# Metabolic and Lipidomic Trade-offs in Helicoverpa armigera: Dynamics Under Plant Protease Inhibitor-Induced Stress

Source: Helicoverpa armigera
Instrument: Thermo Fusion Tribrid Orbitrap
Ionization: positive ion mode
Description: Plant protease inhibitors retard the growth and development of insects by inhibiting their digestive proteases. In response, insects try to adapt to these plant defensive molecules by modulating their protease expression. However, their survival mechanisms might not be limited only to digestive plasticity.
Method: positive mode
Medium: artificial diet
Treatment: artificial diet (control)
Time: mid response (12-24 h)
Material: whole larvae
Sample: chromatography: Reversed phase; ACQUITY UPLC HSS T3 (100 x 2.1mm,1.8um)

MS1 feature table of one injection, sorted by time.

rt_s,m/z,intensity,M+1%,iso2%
432,271.240,1.2e5,-,-
432,299.271,9.7e4,-,-
432,507.303,9.5e4,-,-
432,283.240,8.0e4,-,-
432,456.463,7.3e4,-,-
432,275.235,6.4e4,-,-
432,701.504,6.0e4,-,-
432,457.420,5.9e4,-,-
432,448.376,4.5e4,-,-
432,456.475,4.5e4,-,-
432,301.250,4.3e4,-,-
432,356.350,4.3e4,-,-
432,422.322,4.1e4,-,-
432,400.340,4.0e4,-,-
432,313.287,3.8e4,-,-
433,558.433,2.8e5,33,17
433,441.475,1.7e5,20,-
433,966.625,1.2e5,65,-
433,582.469,1.0e5,27,-
433,971.580,7.2e4,-,-
433,269.225,6.1e4,-,-
433,511.357,6.0e4,-,-
433,659.478,5.9e4,96,-
433,457.460,5.6e4,-,-
433,593.282,5.5e4,-,-
433,933.851,4.8e4,-,-
433,699.487,4.8e4,52,-
433,661.270,4.8e4,-,-
433,643.451,3.7e4,-,-
433,494.394,3.7e4,-,-
433,243.209,3.4e4,-,-
435,796.544,5.6e5,51,-
435,456.423,1.5e5,34,-
435,679.522,1.1e5,58,-
435,637.465,7.4e4,78,-
435,456.468,3.7e4,-,-
437,723.548,1.8e5,31,-
437,677.506,1.7e5,35,-
437,593.474,1.4e5,-,-
437,525.295,1.3e5,36,-
437,311.183,1.3e5,-,-
437,774.524,9.7e4,46,-
437,383.328,5.8e4,-,-
437,748.508,4.9e4,-,-
437,900.797,4.7e4,58,-
437,342.334,4.3e4,-,-
437,898.780,4.1e4,64,-
437,848.765,4.1e4,-,-
437,619.478,3.9e4,-,-
439,443.265,1.9e5,20,-
439,707.554,4.5e4,-,-
441,359.313,7.6e5,27,-
441,341.303,5.7e5,25,-
441,397.269,3.2e5,27,5
441,794.528,2.6e5,44,-
441,790.555,2.6e5,57,-
441,511.252,1.8e5,19,-
441,801.572,1.7e5,33,-
441,376.340,1.5e5,-,-
441,593.438,9.8e4,37,-
441,756.559,9.8e4,27,-
441,579.239,9.6e4,31,-
441,874.781,9.3e4,-,-
441,697.532,9.2e4,54,-
441,437.339,7.4e4,-,-
441,639.499,6.9e4,-,-
441,876.797,6.5e4,-,-
441,615.953,5.8e4,-,-
441,309.204,5.3e4,-,-
441,559.469,5.1e4,-,-
441,427.288,4.2e4,-,-
441,448.114,4.1e4,-,-
441,754.498,3.8e4,-,-
441,314.267,3.4e4,-,-
441,254.246,3.4e4,-,-
441,507.241,3.3e4,-,-
442,806.549,1.4e5,40,-
442,742.633,6.1e4,-,-
444,594.478,4.2e4,-,-
446,571.425,5.7e4,-,-
448,832.565,4.2e5,48,13
448,449.282,4.1e5,23,-
448,780.548,1.5e5,38,-
448,482.454,1.2e5,30,-
448,670.521,1.1e5,42,-
448,948.614,7.0e4,51,-
448,688.531,5.8e4,27,-
448,533.234,4.5e4,-,-
448,298.308,3.5e4,-,-
448,502.407,3.5e4,-,-
448,257.931,3.3e4,-,-
450,336.324,3.5e5,29,-
450,725.503,2.3e5,43,-
450,358.306,1.9e5,-,-
450,414.355,9.5e4,-,-
450,549.413,6.7e4,68,-
450,557.558,4.6e4,-,-
450,607.464,4.1e4,-,-
450,684.537,3.7e4,-,-
450,423.282,3.4e4,-,-
